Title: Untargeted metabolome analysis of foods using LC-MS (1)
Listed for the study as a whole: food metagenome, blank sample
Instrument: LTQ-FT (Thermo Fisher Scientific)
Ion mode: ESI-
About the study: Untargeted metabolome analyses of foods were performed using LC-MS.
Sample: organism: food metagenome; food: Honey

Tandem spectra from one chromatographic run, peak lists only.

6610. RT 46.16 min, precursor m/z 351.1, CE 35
(128.9, 201)
(177.1, 129)
(215.2, 551)
(221.2, 44)
(227.2, 187)
(233.3, 33)
(245.2, 999)
(277.1, 224)
(289.1, 370)
(305.0, 370)
(307.3, 136)
(321.2, 139)
(333.0, 71)

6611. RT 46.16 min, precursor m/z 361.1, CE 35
(129.0, 33)
(155.2, 58)
(161.0, 66)
(199.0, 999)
(201.1, 31)
(235.3, 38)
(241.1, 33)
(271.1, 269)
(299.3, 36)
(301.2, 204)
(317.2, 42)
(325.2, 31)
(343.3, 235)

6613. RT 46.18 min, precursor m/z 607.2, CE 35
(284.1, 261)
(285.1, 42)
(299.1, 999)
(300.2, 151)

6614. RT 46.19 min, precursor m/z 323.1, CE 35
(100.9, 211)
(113.0, 284)
(119.0, 39)
(125.1, 44)
(130.9, 41)
(142.9, 239)
(155.0, 38)
(161.0, 999)
(167.1, 46)
(173.0, 41)
(179.0, 215)
(185.1, 50)
(197.1, 32)
(203.1, 142)
(221.1, 158)
(233.0, 784)
(235.0, 58)
(245.1, 32)
(263.1, 46)
(275.2, 92)
(277.1, 128)
(279.2, 72)
(293.2, 87)
(305.1, 430)

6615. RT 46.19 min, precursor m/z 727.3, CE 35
(215.3, 438)
(387.0, 419)
(388.2, 205)
(390.8, 236)
(396.3, 416)
(420.6, 679)
(426.8, 371)
(433.5, 256)
(443.5, 498)
(468.2, 165)
(491.3, 257)
(535.5, 224)
(546.0, 205)
(547.4, 271)
(564.1, 232)
(565.3, 773)
(566.4, 266)
(569.5, 215)
(589.0, 357)
(595.1, 412)
(609.7, 895)
(619.3, 391)
(621.1, 188)
(631.4, 361)
(636.7, 375)
(639.6, 167)
(653.4, 313)
(664.6, 265)
(665.5, 234)
(673.5, 286)
(681.5, 999)
(683.4, 976)
(688.3, 250)
(705.3, 864)
(709.0, 938)
(710.4, 170)

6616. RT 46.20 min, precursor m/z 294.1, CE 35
(175.0, 999)
(201.0, 39)
(250.1, 45)
(276.2, 399)
(279.1, 500)
(294.2, 31)

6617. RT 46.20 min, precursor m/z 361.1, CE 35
(139.0, 42)
(155.1, 58)
(159.0, 32)
(161.0, 40)
(183.1, 74)
(199.1, 999)
(235.2, 50)
(271.1, 238)
(301.2, 180)
(317.1, 36)
(325.3, 38)
(331.3, 43)
(343.3, 199)

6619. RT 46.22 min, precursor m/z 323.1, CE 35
(101.0, 187)
(113.0, 370)
(118.9, 50)
(124.9, 47)
(130.9, 37)
(143.1, 284)
(159.0, 34)
(161.0, 999)
(167.0, 54)
(179.0, 112)
(197.1, 38)
(203.1, 146)
(220.5, 32)
(221.1, 183)
(233.1, 781)
(235.2, 64)
(263.1, 54)
(275.1, 85)
(277.1, 143)
(279.2, 73)
(293.0, 30)
(295.3, 41)
(305.1, 445)

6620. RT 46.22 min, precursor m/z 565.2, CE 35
(178.4, 108)
(179.0, 142)
(219.0, 188)
(223.0, 150)
(264.1, 144)
(286.1, 404)
(311.3, 324)
(313.2, 153)
(317.2, 137)
(318.1, 197)
(323.2, 247)
(342.2, 114)
(359.3, 185)
(387.4, 874)
(403.2, 347)
(419.2, 112)
(430.3, 273)
(459.3, 136)
(461.5, 225)
(465.4, 492)
(468.2, 461)
(475.4, 252)
(476.9, 196)
(477.7, 184)
(482.1, 179)
(501.2, 649)
(505.3, 231)
(511.1, 153)
(512.9, 224)
(519.1, 817)
(521.7, 687)
(522.5, 176)
(523.1, 109)
(529.4, 242)
(547.4, 999)
(565.3, 395)

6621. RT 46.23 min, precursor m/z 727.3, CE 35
(246.2, 406)
(311.1, 151)
(325.1, 144)
(329.0, 444)
(341.1, 201)
(357.5, 377)
(363.4, 324)
(371.1, 139)
(385.4, 139)
(425.2, 291)
(431.1, 215)
(471.2, 365)
(489.3, 151)
(511.0, 154)
(535.3, 139)
(547.4, 145)
(549.2, 157)
(564.4, 354)
(565.3, 999)
(583.6, 173)
(603.0, 668)
(616.1, 163)
(621.7, 268)
(636.8, 634)
(651.5, 200)
(652.9, 345)
(655.4, 346)
(667.8, 323)
(674.9, 173)
(681.0, 884)
(682.3, 305)
(683.6, 490)
(695.8, 392)
(708.4, 181)
(709.4, 457)
(718.2, 139)

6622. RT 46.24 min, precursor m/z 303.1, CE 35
(201.1, 999)
(243.1, 121)
(285.1, 50)

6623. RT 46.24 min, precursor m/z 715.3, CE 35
(244.1, 224)
(245.1, 241)
(350.4, 137)
(351.3, 876)
(356.3, 115)
(357.4, 99)
(389.2, 179)
(399.6, 138)
(429.2, 129)
(506.0, 116)
(535.2, 255)
(536.8, 146)
(549.3, 352)
(550.9, 99)
(552.4, 220)
(553.2, 999)
(555.4, 244)
(565.5, 243)
(595.4, 231)
(619.0, 116)
(621.3, 301)
(624.2, 385)
(625.6, 753)
(634.6, 264)
(651.7, 290)
(655.2, 597)
(666.4, 106)
(669.3, 430)
(671.3, 206)
(673.2, 198)
(679.4, 675)
(684.6, 105)
(685.4, 106)
(695.4, 331)
(696.6, 320)
(697.3, 770)

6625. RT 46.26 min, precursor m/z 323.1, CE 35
(96.9, 43)
(100.9, 242)
(112.9, 348)
(118.8, 60)
(125.0, 40)
(130.9, 50)
(142.9, 339)
(160.9, 958)
(167.0, 89)
(179.0, 172)
(185.0, 60)
(196.8, 57)
(203.0, 171)
(221.1, 226)
(233.1, 999)
(235.1, 136)
(245.1, 35)
(263.0, 54)
(275.1, 90)
(277.1, 172)
(279.1, 50)
(293.2, 32)
(305.1, 439)

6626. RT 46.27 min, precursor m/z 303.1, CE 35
(201.1, 999)
(243.1, 124)
(285.2, 46)

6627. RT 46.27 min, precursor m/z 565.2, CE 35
(179.0, 108)
(284.2, 270)
(285.0, 627)
(286.1, 374)
(306.3, 116)
(321.3, 223)
(323.1, 684)
(333.3, 157)
(347.1, 223)
(359.5, 315)
(385.2, 153)
(387.2, 267)
(399.3, 208)
(400.1, 461)
(401.2, 266)
(403.0, 643)
(405.4, 122)
(413.5, 140)
(416.5, 74)
(417.3, 246)
(429.1, 360)
(445.2, 104)
(453.2, 69)
(458.6, 154)
(461.2, 94)
(466.2, 168)
(469.3, 87)
(479.2, 240)
(507.4, 159)
(519.2, 205)
(521.3, 475)
(522.3, 143)
(542.4, 190)
(544.8, 170)
(547.4, 999)
(548.4, 108)

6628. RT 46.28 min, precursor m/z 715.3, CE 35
(219.3, 192)
(262.7, 68)
(351.3, 927)
(355.3, 73)
(387.2, 92)
(389.0, 348)
(391.5, 66)
(414.6, 69)
(425.4, 79)
(465.4, 70)
(481.1, 59)
(490.0, 159)
(492.4, 117)
(504.0, 67)
(509.4, 91)
(516.3, 107)
(519.8, 108)
(523.7, 75)
(535.4, 549)
(549.3, 382)
(551.7, 383)
(552.6, 288)
(553.4, 999)
(589.4, 156)
(595.4, 121)
(607.9, 274)
(610.8, 71)
(625.2, 268)
(655.3, 295)
(668.7, 260)
(670.4, 215)
(671.5, 361)
(678.9, 59)
(692.7, 176)
(695.0, 184)
(696.5, 302)

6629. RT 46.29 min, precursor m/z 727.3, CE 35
(263.1, 217)
(304.2, 86)
(363.1, 159)
(375.2, 249)
(399.3, 448)
(403.4, 73)
(405.0, 98)
(412.3, 98)
(449.2, 223)
(490.4, 204)
(492.7, 262)
(510.0, 82)
(512.3, 127)
(535.1, 322)
(536.4, 175)
(547.3, 235)
(548.3, 167)
(566.3, 191)
(590.2, 835)
(594.6, 237)
(607.5, 113)
(608.3, 243)
(612.7, 467)
(639.6, 80)
(666.3, 380)
(667.2, 373)
(668.2, 223)
(669.4, 73)
(681.7, 470)
(683.7, 999)
(691.7, 903)
(701.1, 324)
(708.4, 278)
(709.3, 792)
(710.5, 570)
(711.8, 120)

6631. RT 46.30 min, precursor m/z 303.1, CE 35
(201.1, 999)
(243.1, 115)

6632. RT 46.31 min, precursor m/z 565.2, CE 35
(179.0, 127)
(223.4, 61)
(285.3, 196)
(286.2, 275)
(287.0, 326)
(297.0, 242)
(305.2, 256)
(341.1, 123)
(342.9, 114)
(361.4, 300)
(385.3, 372)
(387.2, 999)
(390.2, 105)
(397.6, 143)
(400.3, 59)
(403.3, 65)
(407.5, 308)
(411.4, 133)
(423.2, 103)
(441.4, 135)
(447.3, 189)
(473.4, 64)
(481.3, 143)
(488.3, 149)
(490.1, 85)
(492.2, 107)
(499.5, 72)
(503.1, 170)
(505.4, 199)
(517.4, 72)
(519.0, 233)
(521.2, 333)
(528.3, 214)
(534.6, 72)
(545.3, 230)
(547.1, 928)

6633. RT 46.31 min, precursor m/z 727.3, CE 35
(259.2, 102)
(313.2, 229)
(315.0, 82)
(348.5, 139)
(385.1, 112)
(386.2, 425)
(387.3, 162)
(402.2, 67)
(436.5, 102)
(443.3, 144)
(444.5, 69)
(449.1, 260)
(481.1, 92)
(546.3, 155)
(547.3, 287)
(548.3, 288)
(551.5, 209)
(564.4, 134)
(565.4, 180)
(576.5, 167)
(580.4, 226)
(589.5, 592)
(592.4, 279)
(610.7, 189)
(619.7, 79)
(629.4, 90)
(633.1, 131)
(634.3, 149)
(637.0, 216)
(638.4, 335)
(662.2, 328)
(684.2, 142)
(691.7, 700)
(709.4, 84)
(710.2, 999)
(711.4, 144)

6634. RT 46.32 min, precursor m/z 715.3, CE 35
(223.3, 198)
(253.6, 72)
(288.8, 430)
(301.4, 97)
(324.2, 97)
(351.1, 999)
(387.6, 92)
(395.2, 188)
(425.6, 161)
(448.4, 119)
(483.3, 206)
(490.4, 114)
(521.3, 83)
(534.3, 77)
(535.3, 205)
(539.5, 155)
(549.3, 147)
(553.3, 899)
(566.7, 200)
(567.3, 75)
(579.2, 121)
(581.3, 91)
(595.2, 249)
(615.4, 86)
(623.2, 210)
(625.3, 296)
(653.4, 115)
(668.6, 131)
(669.6, 246)
(670.8, 161)
(671.5, 150)
(679.1, 121)
(685.3, 190)
(695.2, 111)
(696.1, 296)
(697.2, 143)

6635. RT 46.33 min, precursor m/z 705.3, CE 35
(237.1, 152)
(351.4, 354)
(352.2, 411)
(363.2, 999)
(385.3, 115)
(387.3, 231)
(415.3, 185)
(482.3, 118)
(487.4, 237)
(498.5, 173)
(507.3, 223)
(516.5, 108)
(524.4, 288)
(525.4, 181)
(542.1, 311)
(543.2, 690)
(566.4, 95)
(567.5, 145)
(571.2, 91)
(585.3, 87)
(606.8, 424)
(607.4, 337)
(613.2, 169)
(615.5, 198)
(619.4, 83)
(624.8, 87)
(629.3, 147)
(635.8, 100)
(659.3, 143)
(660.8, 186)
(661.7, 100)
(670.5, 106)
(678.2, 113)
(684.1, 97)
(686.9, 648)
(687.6, 166)

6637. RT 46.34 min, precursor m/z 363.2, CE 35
(201.1, 999)
(243.1, 44)
(273.0, 207)
(303.1, 445)

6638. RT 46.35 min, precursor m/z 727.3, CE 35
(235.2, 100)
(259.0, 192)
(299.9, 167)
(324.0, 113)
(351.2, 177)
(357.2, 444)
(363.3, 192)
(364.1, 82)
(376.5, 89)
(387.4, 429)
(488.3, 168)
(502.3, 283)
(509.3, 124)
(513.5, 78)
(547.6, 197)
(556.1, 199)
(564.3, 133)
(566.5, 236)
(568.1, 94)
(606.5, 121)
(607.3, 109)
(617.5, 160)
(622.7, 129)
(637.5, 210)
(640.6, 200)
(646.9, 999)
(653.0, 108)
(665.2, 89)
(666.3, 302)
(667.0, 668)
(668.1, 294)
(684.1, 116)
(685.3, 154)
(703.2, 94)
(710.5, 559)
(711.1, 326)

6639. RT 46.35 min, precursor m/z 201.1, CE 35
(139.0, 999)
(183.1, 675)

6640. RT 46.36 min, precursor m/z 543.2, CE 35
(201.2, 183)
(216.9, 135)
(264.0, 67)
(283.3, 157)
(287.0, 154)
(289.2, 138)
(293.4, 70)
(300.4, 168)
(305.2, 93)
(312.9, 254)
(320.9, 98)
(327.3, 368)
(343.2, 324)
(345.2, 330)
(365.2, 67)
(370.2, 156)
(377.3, 256)
(381.1, 257)
(405.0, 159)
(407.5, 251)
(411.3, 68)
(413.2, 577)
(423.3, 111)
(447.3, 229)
(453.0, 397)
(464.5, 192)
(471.1, 339)
(481.3, 273)
(495.5, 184)
(497.3, 177)
(499.3, 619)
(504.6, 112)
(507.3, 294)
(513.3, 160)
(515.4, 91)
(525.2, 999)

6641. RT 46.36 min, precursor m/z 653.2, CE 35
(201.2, 158)
(203.2, 69)
(245.2, 518)
(289.0, 504)
(306.8, 40)
(329.3, 68)
(363.2, 999)
(371.7, 35)
(429.5, 43)
(432.5, 132)
(452.1, 59)
(453.8, 31)
(455.1, 55)
(473.5, 223)
(491.3, 179)
(492.5, 47)
(499.7, 63)
(506.3, 43)
(520.5, 38)
(533.4, 42)
(553.2, 155)
(557.3, 92)
(577.5, 53)
(586.3, 53)
(593.2, 121)
(609.4, 64)
(617.4, 96)
(625.7, 53)
(634.1, 31)
(635.4, 199)

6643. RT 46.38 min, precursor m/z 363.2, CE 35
(201.1, 999)
(243.2, 61)
(273.0, 189)
(303.1, 500)

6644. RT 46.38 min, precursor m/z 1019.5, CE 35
(403.0, 391)
(423.1, 932)
(517.3, 364)
(532.3, 126)
(621.5, 664)
(631.3, 248)
(638.9, 346)
(654.1, 395)
(677.5, 676)
(795.6, 162)
(829.3, 217)
(839.3, 799)
(857.2, 760)
(899.1, 214)
(899.7, 290)
(901.1, 123)
(925.3, 248)
(935.4, 163)
(939.4, 393)
(941.3, 266)
(961.5, 395)
(974.9, 999)
(997.4, 574)
(1000.1, 578)
(1001.3, 427)

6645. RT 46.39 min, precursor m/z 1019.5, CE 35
(285.4, 205)
(359.1, 117)
(600.6, 188)
(729.2, 170)
(741.9, 272)
(755.3, 396)
(780.3, 377)
(827.3, 109)
(834.0, 999)
(842.5, 439)
(858.0, 390)
(872.4, 410)
(896.4, 165)
(909.6, 74)
(924.6, 430)
(931.0, 183)
(942.4, 247)
(960.5, 937)
(976.2, 260)
(1002.7, 598)
